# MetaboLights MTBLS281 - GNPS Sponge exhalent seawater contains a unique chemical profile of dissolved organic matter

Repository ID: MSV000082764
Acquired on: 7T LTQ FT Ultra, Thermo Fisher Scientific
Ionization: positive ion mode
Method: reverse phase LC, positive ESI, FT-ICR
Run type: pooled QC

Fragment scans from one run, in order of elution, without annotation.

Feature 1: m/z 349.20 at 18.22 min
265.0316   10.4
275.0369   6.7
289.2226   7.0
291.0682   10.4
303.2057   14.4
304.0917   8.0
313.0949   23.4
317.0542   7.2
331.0053   100.0
332.1399   14.1

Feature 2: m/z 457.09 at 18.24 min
274.2005   15.5
275.2438   14.9
311.1017   39.6
314.9680   11.2
329.1964   80.1
330.1946   18.4
393.2558   10.6
411.1487   14.6
420.7411   21.4
438.9863   100.0

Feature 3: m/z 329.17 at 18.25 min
181.1227   6.8
182.9979   7.2
191.2246   8.3
253.2721   15.5
268.8846   11.5
283.0754   12.4
287.1931   7.8
293.1108   13.4
298.1368   5.9
311.1972   100.0

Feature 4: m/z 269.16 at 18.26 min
104.9854   8.8
111.0680   7.7
124.9669   6.2
129.0042   16.5
141.1357   6.9
161.1834   7.6
165.0130   9.5
223.1322   14.2
225.0084   11.7
251.1423   100.0

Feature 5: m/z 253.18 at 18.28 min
141.8294   2.8
162.1678   3.4
175.1684   2.6
192.9762   61.4
196.9981   10.0
207.0870   18.4
217.2327   4.7
225.1913   4.8
225.8195   5.1
235.1288   100.0

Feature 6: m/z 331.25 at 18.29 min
203.2225   5.0
257.2358   3.5
267.3008   3.0
277.2816   3.3
285.1757   5.8
289.0905   3.1
293.1881   2.9
295.2468   100.0
303.1925   3.7
313.0995   96.8

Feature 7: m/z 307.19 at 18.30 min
215.2342   5.7
233.2354   5.3
247.1805   8.8
249.2832   11.2
260.9298   6.5
265.2142   12.9
270.6997   5.2
271.2190   27.8
289.0646   100.0
290.2807   9.2

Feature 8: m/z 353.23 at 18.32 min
123.0630   9.0
263.2825   9.3
267.2381   11.2
288.9933   12.1
307.3414   11.4
311.3268   23.7
317.0811   18.1
321.1256   20.4
335.1788   100.0
336.2824   6.6

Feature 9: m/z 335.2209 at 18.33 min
223.0977   4.2
257.1422   7.2
271.2093   5.5
275.1390   6.4
281.2409   8.6
289.1572   12.3
299.1740   20.6
307.3087   8.5
317.0405   100.0
318.1530   10.8

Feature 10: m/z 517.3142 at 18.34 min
269.3167   16.7
314.0568   18.2
403.4270   17.7
455.4347   15.8
463.2933   21.0
473.2839   40.4
487.2818   15.5
498.6792   29.2
499.2979   100.0
500.3123   31.8

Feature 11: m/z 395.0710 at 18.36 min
151.1157   11.4
169.0112   52.0
181.0191   6.6
216.9966   9.0
232.1654   6.0
235.2324   19.1
253.0300   15.9
267.1099   100.0
349.0877   8.0
376.9902   14.5

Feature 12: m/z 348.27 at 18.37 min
119.0829   28.7
186.2292   14.2
189.1101   14.0
210.0797   30.2
228.0784   31.6
306.2301   14.6
320.2847   14.7
329.7864   29.3
330.2929   100.0
331.2102   58.3

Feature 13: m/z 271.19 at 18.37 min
118.0693   11.9
133.0051   10.0
148.8696   8.5
203.0215   19.7
225.1696   8.7
226.8412   9.5
235.2575   21.4
243.1708   15.3
250.3090   21.2
253.2883   100.0

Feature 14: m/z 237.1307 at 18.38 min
150.1389   4.6
166.0603   16.0
167.9218   9.4
177.0432   31.2
178.0138   100.0
187.2154   29.0
192.0205   49.6
220.1329   81.9
221.0536   15.6
223.0378   10.9

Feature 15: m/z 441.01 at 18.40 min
267.3334   15.4
367.3560   17.7
379.2863   13.4
395.2711   24.2
396.1152   21.5
397.0062   16.5
405.1036   17.7
406.3116   12.9
422.1324   17.4
423.0320   100.0

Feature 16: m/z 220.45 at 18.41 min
135.1470   15.0
138.1250   11.3
147.9617   14.0
148.9244   34.8
158.0130   16.0
183.9042   15.9
192.1291   42.4
202.0726   100.0
202.9445   17.8
205.0062   17.5

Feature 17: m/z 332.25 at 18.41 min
203.9610   8.9
231.2882   7.4
232.2224   6.0
258.1803   6.5
261.1628   6.7
277.9411   10.2
296.2192   100.0
313.9732   96.2
314.6967   18.8
323.9246   5.6

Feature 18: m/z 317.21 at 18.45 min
148.9092   10.6
197.1460   15.7
229.1361   12.7
233.1464   9.7
253.1356   9.5
267.2500   9.4
271.2257   100.0
281.1630   8.1
289.0203   14.0
299.0454   74.3

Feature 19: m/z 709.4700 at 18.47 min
387.4167   6.1
527.2153   29.8
580.9777   53.4
596.2202   16.8
623.9061   100.0
633.5542   19.2
645.2615   83.7
691.2938   25.8

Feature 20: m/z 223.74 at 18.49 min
149.1071   10.3
163.0206   94.6
164.0571   17.5
165.0837   18.6
177.0354   53.3
179.1298   21.7
181.0381   12.1
182.7925   10.6
205.0620   100.0
206.1072   32.4

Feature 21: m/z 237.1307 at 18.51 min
149.0923   8.4
165.0636   8.3
177.0152   100.0
178.0413   2.9
185.1472   4.8
186.0989   17.4
191.0257   47.9
195.1125   3.6
219.0697   83.3
219.9441   3.1

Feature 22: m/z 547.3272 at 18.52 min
187.1720   30.6
269.2154   35.5
326.0781   30.0
431.2339   52.6
432.3455   33.7
484.4984   43.9
500.9828   32.4
509.0961   46.8
529.2437   100.0
530.0642   37.1

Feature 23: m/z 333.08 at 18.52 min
231.1017   9.1
255.1706   11.6
287.9844   13.3
288.9085   21.4
291.2337   9.3
296.8726   13.4
300.1697   8.6
305.3455   22.2
315.2372   100.0
316.1102   11.7

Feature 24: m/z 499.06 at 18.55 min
386.7595   7.5
430.7664   6.8
436.0972   6.6
439.1905   6.7
448.8976   8.8
452.4484   12.0
453.2148   10.1
480.2632   33.0
481.0379   100.0
489.6865   11.9

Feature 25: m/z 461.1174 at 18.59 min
251.2260   6.7
297.0637   23.6
315.2482   9.7
333.0887   12.7
397.3224   7.3
415.1443   14.1
425.0923   18.6
433.2770   7.2
442.2890   50.9
442.9247   100.0

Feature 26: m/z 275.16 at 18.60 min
119.0155   13.3
136.9509   5.3
199.8906   12.7
202.2594   14.3
214.9975   5.7
229.0354   34.9
246.3078   8.1
257.2069   100.0
257.7733   3.8
258.2824   30.1

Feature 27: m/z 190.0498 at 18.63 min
68.9492   2.8
106.9457   3.9
115.0368   5.5
130.0370   3.0
133.1193   8.0
148.0835   5.8
149.0007   100.0
162.1478   8.6
172.0405   23.1

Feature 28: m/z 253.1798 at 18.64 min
143.0829   2.1
182.8168   2.2
189.1970   2.3
196.9675   2.5
207.0096   12.4
217.0984   37.5
224.8953   2.8
235.1173   100.0

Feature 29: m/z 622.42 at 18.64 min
349.3320   2.8
388.2430   3.5
503.5818   3.2
515.7646   3.6
565.2049   5.0
568.5911   5.7
576.9171   2.7
578.3051   3.3
604.4564   6.3
622.4147   100.0

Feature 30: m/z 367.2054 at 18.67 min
163.1248   5.3
311.1777   13.8
321.0353   11.2
330.7922   8.6
339.1960   16.6
349.2380   40.5
350.1332   11.2
352.1923   100.0
353.1971   9.8
353.7111   5.2

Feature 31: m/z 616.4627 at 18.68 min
233.0342   8.4
389.1464   8.3
407.1750   21.5
479.4466   11.1
548.0287   10.9
573.4525   11.2
580.3357   19.1
584.2009   11.1
598.1512   29.5
599.2453   100.0

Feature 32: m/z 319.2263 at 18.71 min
183.1474   7.7
197.1113   13.0
209.1815   8.2
223.1562   6.4
241.0544   9.6
255.2249   13.3
265.1754   15.8
273.2077   7.9
283.2205   40.5
301.1488   100.0

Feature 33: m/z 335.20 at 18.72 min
191.1399   25.5
203.1897   39.5
217.0686   21.8
226.1843   54.0
229.1639   20.8
231.2291   30.8
245.1565   42.7
271.1273   19.6
299.2184   26.2
317.1511   100.0

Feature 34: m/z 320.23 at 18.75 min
159.8702   7.4
174.0700   6.6
192.1568   9.1
196.0774   6.8
198.0759   11.1
242.0991   8.4
266.2607   10.4
284.1371   50.3
289.7641   7.1
302.1273   100.0

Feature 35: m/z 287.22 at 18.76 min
161.0861   3.2
189.0867   2.5
199.1095   2.7
225.9484   2.5
230.1362   3.4
230.9384   8.1
245.1855   4.7
250.9145   6.0
269.1580   100.0
270.2425   17.9

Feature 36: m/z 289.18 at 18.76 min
109.1284   2.7
149.1397   6.5
189.1306   4.4
191.1073   14.9
229.1593   7.8
231.2273   3.6
242.9559   5.3
253.1037   14.2
271.1651   100.0
289.1772   3.4

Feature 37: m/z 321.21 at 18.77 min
149.0749   2.9
219.2487   20.6
241.0742   3.7
275.1206   10.7
276.1693   2.9
285.2727   8.2
289.1541   2.4
294.1487   2.5
301.1078   3.0
303.1699   100.0

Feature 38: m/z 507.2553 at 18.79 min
345.2924   22.3
383.0900   13.1
428.1729   14.3
457.2567   12.1
463.2431   32.3
469.7172   23.6
471.3935   27.2
488.9872   100.0
490.2311   18.5
497.8014   11.7

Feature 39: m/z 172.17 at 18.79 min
88.0660   2.8
89.0852   6.2
111.9527   2.6
116.0960   39.2
127.1644   5.0
130.1223   100.0
149.9417   2.0
153.9826   16.2
155.1949   2.3

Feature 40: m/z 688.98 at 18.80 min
390.7117   41.2
400.0114   27.3
461.7276   47.4
565.3899   47.3
569.1119   56.3
606.9872   22.5
643.9097   30.9
670.0801   100.0
671.2325   23.2
678.9435   18.0

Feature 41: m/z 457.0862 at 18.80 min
247.1040   18.5
268.9344   19.2
283.0978   19.3
311.1592   33.4
329.2557   100.0
365.1690   14.5
411.0468   35.7
421.3739   31.4
438.0768   16.9
439.0999   93.1

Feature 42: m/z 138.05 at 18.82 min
95.9305   100.0
119.8822   34.4
121.0293   39.7

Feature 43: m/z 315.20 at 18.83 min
153.0529   5.5
182.9130   4.5
237.1435   7.1
255.3060   7.0
261.0543   5.7
268.9807   13.4
280.0694   4.5
287.3487   5.2
297.1573   100.0
297.9313   10.3

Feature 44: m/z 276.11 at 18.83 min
113.1010   32.3
138.1489   17.2
147.1092   41.6
186.0463   11.5
215.9699   38.9
230.1050   39.9
245.1610   17.4
248.1421   75.2
258.1513   100.0
259.0879   17.8

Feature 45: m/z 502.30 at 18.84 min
185.1959   13.0
230.9855   14.5
323.2023   18.6
410.4106   33.9
434.7853   15.6
440.9491   16.9
444.2823   14.0
467.7171   34.2
484.2415   100.0
485.2456   15.2

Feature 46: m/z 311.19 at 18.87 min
118.9411   5.6
156.9334   24.1
175.0318   26.1
223.2040   3.6
236.9745   33.9
251.2321   6.9
255.0096   31.8
265.2617   6.1
274.9803   3.4
293.0581   100.0

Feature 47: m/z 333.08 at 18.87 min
205.1574   23.2
234.1068   14.4
269.2057   9.7
273.2934   8.2
287.2561   19.8
288.1938   34.4
297.2141   30.9
304.0746   8.9
305.1316   9.2
315.0727   100.0

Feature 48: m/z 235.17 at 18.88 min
124.8988   11.8
159.1055   15.4
161.0656   11.3
163.0547   23.8
165.0884   14.2
175.1059   28.5
183.0943   12.5
199.1192   24.8
201.9386   9.8
216.9858   100.0

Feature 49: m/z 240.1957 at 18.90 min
110.9506   14.5
128.0830   11.5
130.1102   100.0
222.2381   4.3
240.1988   34.3

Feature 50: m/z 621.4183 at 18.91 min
211.1880   33.6
485.2820   39.8
515.3842   29.3
517.2730   41.8
543.1993   28.6
546.9164   25.3
559.3672   44.2
563.2449   100.0
585.1888   38.2
603.1533   90.4

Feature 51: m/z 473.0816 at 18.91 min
277.0876   16.8
291.0901   29.5
315.1354   44.4
327.9022   21.5
391.4045   16.9
427.0894   67.6
437.1433   83.5
438.2601   17.2
454.1653   100.0
455.1075   94.7

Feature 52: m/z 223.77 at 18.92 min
150.0213   22.4
162.9913   39.0
164.9693   9.1
177.0849   42.9
178.1787   19.5
181.9787   8.8
183.1256   13.1
195.2225   22.0
205.0160   100.0
206.1995   36.7

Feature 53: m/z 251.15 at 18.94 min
138.8866   13.4
145.0318   15.1
153.1496   18.7
188.9252   14.8
193.1236   15.7
201.1605   72.9
205.1059   29.2
209.1425   20.4
215.1477   12.9
233.1116   100.0

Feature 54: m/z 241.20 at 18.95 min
111.0693   11.9
112.0739   15.2
130.0909   59.3
131.1117   83.3
183.1815   15.3
199.0923   18.3
205.1800   11.6
212.9373   14.2
219.2609   9.7
223.1473   100.0

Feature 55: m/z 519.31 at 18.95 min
327.2804   47.3
328.2274   25.8
365.3552   43.2
375.3579   80.1
392.2414   22.4
420.8512   34.9
459.1660   29.8
475.1203   46.2
501.2595   100.0
502.2490   59.2

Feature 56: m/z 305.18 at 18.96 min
162.9372   33.6
177.1587   11.6
195.0942   11.4
226.1503   10.9
245.0829   18.3
269.2063   9.9
270.2661   11.1
274.2299   9.6
277.1273   10.2
287.1149   100.0

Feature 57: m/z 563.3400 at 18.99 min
336.9853   18.8
350.9853   18.3
401.2530   20.5
419.4946   100.0
435.2048   13.9
464.1991   14.2
471.2830   19.7
519.1622   21.8
545.0211   46.7
546.2088   32.1

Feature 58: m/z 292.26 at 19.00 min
113.0786   10.9
167.0699   7.3
191.0385   8.8
209.9578   8.3
219.2444   100.0
231.0247   15.2
251.0781   14.9
257.2030   8.5
260.2938   7.0
274.1486   94.4

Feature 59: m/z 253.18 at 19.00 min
94.9144   16.1
133.1698   10.1
189.1506   8.9
193.2301   8.1
195.1511   13.8
196.9945   18.8
207.0417   25.2
211.0803   25.9
223.1643   13.1
234.9232   100.0

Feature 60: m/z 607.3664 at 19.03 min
277.0387   6.2
445.2269   8.0
463.2792   100.0
464.2409   12.5
483.3968   8.2
519.3868   11.2
527.5234   21.0
550.4218   19.1
572.3091   9.0
588.9980   16.7

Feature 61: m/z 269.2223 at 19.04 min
99.9375   7.7
156.1626   100.0
166.8112   2.3
210.7958   2.5
212.8478   4.4
225.1034   10.3
241.2129   2.2
243.0935   2.2
251.1398   24.6

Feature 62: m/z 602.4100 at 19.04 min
170.9828   6.3
301.1174   3.6
334.0549   4.0
368.1106   7.3
486.4199   9.3
501.1223   5.5
542.1963   5.0
566.8912   23.9
584.1676   57.8
585.1816   100.0

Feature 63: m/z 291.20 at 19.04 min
196.0579   3.3
222.0033   2.1
229.0408   5.0
231.2380   9.3
234.0860   3.2
235.0857   2.4
245.2843   10.1
255.2879   6.2
273.0727   100.0
276.3282   5.1

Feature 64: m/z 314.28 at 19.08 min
216.9415   5.6
252.2879   4.0
254.1821   25.2
264.2048   4.0
269.1325   100.0
271.1614   11.0
272.0416   5.0
279.1529   12.2
287.1409   9.5
296.0760   46.9

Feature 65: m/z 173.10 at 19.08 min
85.9441   4.5
94.9725   81.8
129.0559   9.9
129.9495   11.8
131.0386   18.5
131.8369   11.8
143.0694   30.8
145.0023   100.0
155.1154   32.7
158.0957   11.1

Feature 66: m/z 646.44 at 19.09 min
293.0869   19.7
434.7789   7.6
490.3048   28.2
518.6942   15.4
537.3354   20.1
583.0085   26.7
600.2856   8.8
627.9237   80.2
628.7322   28.1
629.3564   100.0

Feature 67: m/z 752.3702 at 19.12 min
344.9514   40.1
356.1575   43.5
431.2851   25.1
494.3695   35.7
517.3486   56.2
538.4167   4.6
584.3210   50.8
603.0493   23.0
722.5834   4.9
733.8343   100.0

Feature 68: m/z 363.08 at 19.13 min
217.2337   19.3
221.2300   6.3
230.1337   18.7
305.2704   24.1
307.0930   9.4
319.0801   7.6
327.1551   8.3
344.1694   24.9
344.9962   100.0
348.1170   6.4

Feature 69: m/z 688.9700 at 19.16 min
447.1931   32.0
463.2094   16.4
508.0833   5.5
564.5522   12.9
670.2842   41.5
671.2239   100.0

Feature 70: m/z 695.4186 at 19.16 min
455.3031   13.3
551.2709   100.0
567.1437   42.0
632.4213   22.0
639.3637   17.7
678.0947   43.7

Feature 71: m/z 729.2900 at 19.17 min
453.2779   46.6
471.2223   10.6
557.1273   15.1
625.1713   13.3
642.9512   100.0
656.9540   41.2
693.4374   44.4
698.3334   4.8
711.0363   6.3

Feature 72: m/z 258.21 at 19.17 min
170.0108   3.4
201.8682   5.6
214.1737   3.6
216.1334   4.2
226.0671   100.0
231.0945   2.7
239.9848   22.0
241.0691   12.2
243.2419   3.6
243.9591   2.2

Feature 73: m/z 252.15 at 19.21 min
178.1012   12.6
179.0964   22.5
180.0886   23.6
190.9503   51.1
192.0497   100.0
200.0647   14.1
201.0105   45.6
205.0604   48.1
206.0349   92.1
234.1737   69.1

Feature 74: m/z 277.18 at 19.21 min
150.0699   7.0
155.1521   6.0
177.0766   23.6
182.8612   5.8
228.8946   7.2
231.1140   18.2
235.2768   37.2
241.0326   6.6
256.9302   12.5
259.1460   100.0

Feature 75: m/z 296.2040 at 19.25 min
120.0594   3.9
210.1803   7.1
220.1855   17.8
240.0272   8.4
251.0576   100.0
260.1028   13.4
264.1978   4.2
268.1049   6.6
278.2102   58.3
279.2250   13.1

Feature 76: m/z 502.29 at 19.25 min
177.9567   2.3
191.2247   2.6
192.0376   5.5
206.1337   4.2
233.0347   3.0
251.0604   80.9
252.0949   100.0
441.3434   2.1
484.1078   11.1
485.4342   2.0

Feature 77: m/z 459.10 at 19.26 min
267.0061   16.3
269.3268   16.4
277.2369   27.8
344.2003   15.3
369.6581   16.1
397.1314   19.4
414.7756   16.4
422.4782   29.0
423.3250   21.8
441.0769   100.0

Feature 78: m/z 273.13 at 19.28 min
171.9602   7.9
176.1943   11.6
195.1931   9.9
203.0976   24.5
213.1860   24.0
224.2042   14.0
227.1656   29.2
237.2013   8.5
255.2502   100.0
256.2568   23.5

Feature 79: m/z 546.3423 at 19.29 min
335.1262   22.5
348.9492   32.4
373.3200   90.6
450.3203   31.1
471.1712   24.0
496.0982   38.8
500.9560   100.0
503.4157   27.5
514.1596   66.7
529.2852   52.8

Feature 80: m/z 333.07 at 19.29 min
132.1127   5.7
229.2439   5.5
264.0836   4.3
268.0884   5.5
269.0651   20.8
273.0427   16.2
297.3411   11.8
305.1597   5.1
314.3430   5.8
315.1912   100.0

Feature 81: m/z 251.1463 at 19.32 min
162.9975   15.6
177.0721   10.3
179.0915   16.7
191.1076   90.2
199.1872   5.4
200.1451   44.4
204.0518   3.8
205.1020   100.0
233.1073   35.8

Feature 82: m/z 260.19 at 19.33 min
137.9766   3.0
146.0455   7.0
157.9603   4.3
174.1438   10.2
199.9254   100.0
218.1210   7.4
227.1541   4.3
242.1169   10.7
243.0996   4.0
250.8837   4.1

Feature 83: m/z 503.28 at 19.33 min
177.1554   8.3
235.1956   8.1
251.1412   65.2
252.1593   50.5
253.1624   100.0
303.9731   5.5
340.2025   4.5
456.9920   9.1
467.3571   10.7
485.2679   39.2

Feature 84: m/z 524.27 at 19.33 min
273.0775   85.1
274.3067   100.0
332.8741   23.9
394.0675   12.2
417.3649   19.9
460.2286   13.8
479.0300   26.1
480.2136   12.5
486.2540   12.6
506.3091   46.8

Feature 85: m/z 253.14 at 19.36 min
147.0982   40.4
165.0746   19.9
181.0519   50.4
191.9966   21.6
193.0422   90.0
200.0579   43.5
201.1849   15.1
206.0504   26.1
207.1210   100.0
235.0830   59.8

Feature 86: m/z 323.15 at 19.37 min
237.0045   7.3
241.0888   9.7
251.0654   100.0
258.9492   6.6
262.9226   6.4
277.2118   9.9
287.0991   9.3
291.1934   8.4
292.1287   6.3
305.0996   29.0

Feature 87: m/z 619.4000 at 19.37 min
435.1674   28.3
436.9967   33.2
454.9688   25.9
457.1423   24.0
560.3688   44.1
581.3416   28.3
583.2979   28.1
584.5900   37.5
600.8030   100.0
601.6581   30.1

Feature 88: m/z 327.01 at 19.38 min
174.9767   19.8
247.1020   7.1
251.0441   100.0
263.2598   6.4
268.7363   3.4
279.9432   7.5
283.0556   4.9
295.3016   6.2
308.3334   7.4
309.2262   37.8

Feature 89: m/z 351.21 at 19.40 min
100.9126   8.9
164.1187   11.8
251.1253   13.0
268.2131   10.2
277.2879   12.5
287.3105   14.5
307.2104   17.3
315.2310   12.7
318.9550   16.1
333.1254   100.0

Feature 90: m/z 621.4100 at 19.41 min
358.9638   41.1
369.3628   11.8
371.4264   27.8
457.1910   12.3
466.4711   27.6
549.3718   15.6
561.3594   100.0
563.3220   56.4
565.1224   14.0
603.3889   24.5

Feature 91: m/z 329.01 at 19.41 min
183.2170   30.3
242.2941   24.5
251.0045   69.6
252.8705   74.4
283.1917   54.8
284.1665   40.4
288.0515   19.9
293.3256   27.9
301.1586   57.5
311.1999   100.0

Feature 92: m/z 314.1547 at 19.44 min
110.8449   50.0
119.9873   75.2
139.9854   43.1
177.1141   43.2
244.0011   86.8
256.1530   44.4
269.0824   100.0
272.1817   64.6
296.9838   35.2
300.3009   41.2

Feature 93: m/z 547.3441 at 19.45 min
237.1040   20.8
278.9002   11.1
355.1850   23.8
419.3101   21.5
429.4898   9.7
487.1475   100.0
488.4982   50.7
511.2189   30.0
528.6200   16.0
529.2719   17.2

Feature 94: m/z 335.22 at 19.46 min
187.1536   8.4
191.1807   10.5
229.0855   10.3
257.1215   10.0
260.0829   10.7
261.0528   12.6
299.1354   23.2
307.2647   11.7
317.2610   100.0
318.3839   15.7

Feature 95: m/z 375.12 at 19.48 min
250.9464   42.9
277.1543   32.2
293.2080   24.2
311.2330   27.9
313.2080   24.8
315.3381   23.6
334.2157   32.8
356.2465   73.2
357.0640   100.0
359.9810   26.5

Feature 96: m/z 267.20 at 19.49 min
173.9857   4.6
181.1252   10.8
185.1792   5.2
194.9377   7.2
219.2421   4.8
220.0717   8.6
221.0235   12.2
223.1685   5.8
224.9844   4.4
249.1143   100.0

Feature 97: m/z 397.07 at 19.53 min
161.1539   4.2
251.1218   4.2
296.2014   4.8
333.1548   12.5
351.2754   25.0
353.2195   19.9
361.3339   6.5
378.2819   6.0
379.1790   100.0
380.0707   6.1

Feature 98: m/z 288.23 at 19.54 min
117.1445   29.8
131.1304   78.9
173.1772   100.0
175.0843   20.6
216.2420   12.7
228.1710   14.4
230.1908   12.7
258.3056   12.4
270.2257   68.4
271.0385   24.1

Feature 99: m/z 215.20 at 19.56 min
80.9798   3.3
83.0022   5.7
94.9244   3.3
97.0588   10.9
137.0895   2.9
145.1570   6.7
173.8383   3.1
179.1536   59.7
197.1904   100.0
200.1426   3.9

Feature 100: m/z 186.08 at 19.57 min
74.0584   12.8
85.0409   3.9
126.1336   19.0
130.0128   100.0
135.9507   3.6
142.0452   7.4
144.1643   38.7
145.0266   7.1
168.1074   63.7

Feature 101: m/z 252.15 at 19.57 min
182.0934   14.9
191.1621   41.6
192.2191   100.0
200.1806   30.9
201.2001   26.5
205.1145   53.6
206.0343   65.8
223.9001   7.6
234.0646   96.0
234.9589   12.0

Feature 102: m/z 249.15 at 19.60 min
165.0319   100.0
179.1473   53.7
188.0069   7.3
192.9528   13.3
203.2090   28.6
205.1549   8.8
205.9038   7.2
216.1514   6.4
220.1539   5.5
231.1152   75.6

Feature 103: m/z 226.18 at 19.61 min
108.0737   13.2
122.0438   13.9
133.9926   15.0
140.1238   12.6
145.0763   7.5
165.1425   8.9
166.0651   22.8
184.2027   15.5
208.0379   100.0
210.0865   7.9

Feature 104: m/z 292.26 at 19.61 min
151.8720   4.8
219.2295   100.0
222.1198   8.0
232.1347   3.3
234.1254   5.3
246.2939   4.9
247.0167   15.0
250.1369   10.9
273.9116   41.5
275.2799   4.7

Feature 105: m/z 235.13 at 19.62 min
118.0122   32.2
123.1664   58.2
163.9699   29.6
165.0504   31.4
178.1438   24.3
179.0677   28.5
191.2002   42.8
206.8309   22.7
216.9279   100.0
220.2168   26.2

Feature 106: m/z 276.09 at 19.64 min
188.1703   13.7
189.9529   13.0
198.0928   14.9
205.0076   42.9
219.8981   23.2
231.2898   16.7
233.0081   25.4
255.1674   26.8
257.0796   18.8
258.2021   100.0

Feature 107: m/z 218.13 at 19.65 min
89.9758   5.7
103.8861   7.0
144.0071   6.1
146.0035   100.0
154.1195   5.1
162.0359   40.3
164.0890   18.1
176.0944   23.5
186.2017   4.9
200.0445   20.8

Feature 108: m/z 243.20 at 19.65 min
131.1284   8.8
143.0767   8.9
159.1499   6.2
168.8681   6.1
189.0777   24.9
198.1111   6.7
207.1954   100.0
225.0939   84.2
226.0572   6.1
243.2032   25.7

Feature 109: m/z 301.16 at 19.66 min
112.9898   16.5
127.0123   36.0
186.1785   18.2
189.0821   40.0
209.0704   22.8
222.9788   20.5
255.2497   19.1
257.0256   29.1
273.1673   26.8
283.0100   100.0

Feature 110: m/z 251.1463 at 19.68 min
149.0445   14.0
159.0937   2.4
161.0961   3.7
162.9825   11.3
179.1608   12.3
189.0877   3.5
191.0369   100.0
201.0931   4.8
205.0851   36.0
233.0918   37.4

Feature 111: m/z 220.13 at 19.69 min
121.0732   6.8
148.0614   66.3
148.9791   35.6
160.1371   7.1
163.9688   40.0
167.1533   35.7
177.9852   18.2
184.1769   47.1
202.2137   24.8
220.1292   100.0

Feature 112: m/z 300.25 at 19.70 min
228.0157   18.5
232.8947   13.7
242.1424   16.0
244.8373   23.2
254.1142   13.8
255.2391   68.3
258.0550   27.0
273.2939   25.3
282.1180   100.0
282.9337   29.5

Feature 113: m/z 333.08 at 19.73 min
197.2479   7.7
203.0576   9.2
227.2518   9.4
235.0509   8.9
271.0525   8.7
287.2534   6.5
297.1918   9.0
304.7487   5.9
313.9833   29.9
315.2430   100.0

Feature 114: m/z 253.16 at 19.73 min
106.9551   10.3
147.1418   28.8
149.1430   8.3
150.9762   10.7
179.0632   12.8
193.0374   60.7
203.2382   90.9
207.2433   24.3
234.1470   8.4
235.0144   100.0

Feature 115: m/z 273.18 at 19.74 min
145.0150   8.3
159.0689   15.4
166.9064   8.7
173.0053   9.9
216.7610   8.9
242.0117   10.2
243.0423   19.8
244.0591   11.3
255.1822   100.0
256.1848   42.3

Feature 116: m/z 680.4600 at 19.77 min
447.3671   42.1
505.3316   76.1
545.3387   76.7
552.0965   54.2
596.1257   57.4
608.4786   54.4
643.9248   42.5
645.0045   53.6
661.9429   65.6
662.8025   100.0

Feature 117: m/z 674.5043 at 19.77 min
208.9971   48.8
216.0933   20.3
348.7977   39.6
483.1670   21.5
504.8175   24.5
539.2839   16.8
576.1219   14.4
594.3459   23.3
656.0480   49.0
657.0403   100.0

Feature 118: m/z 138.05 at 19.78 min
96.0436   100.0
97.0287   89.4
119.9846   71.1
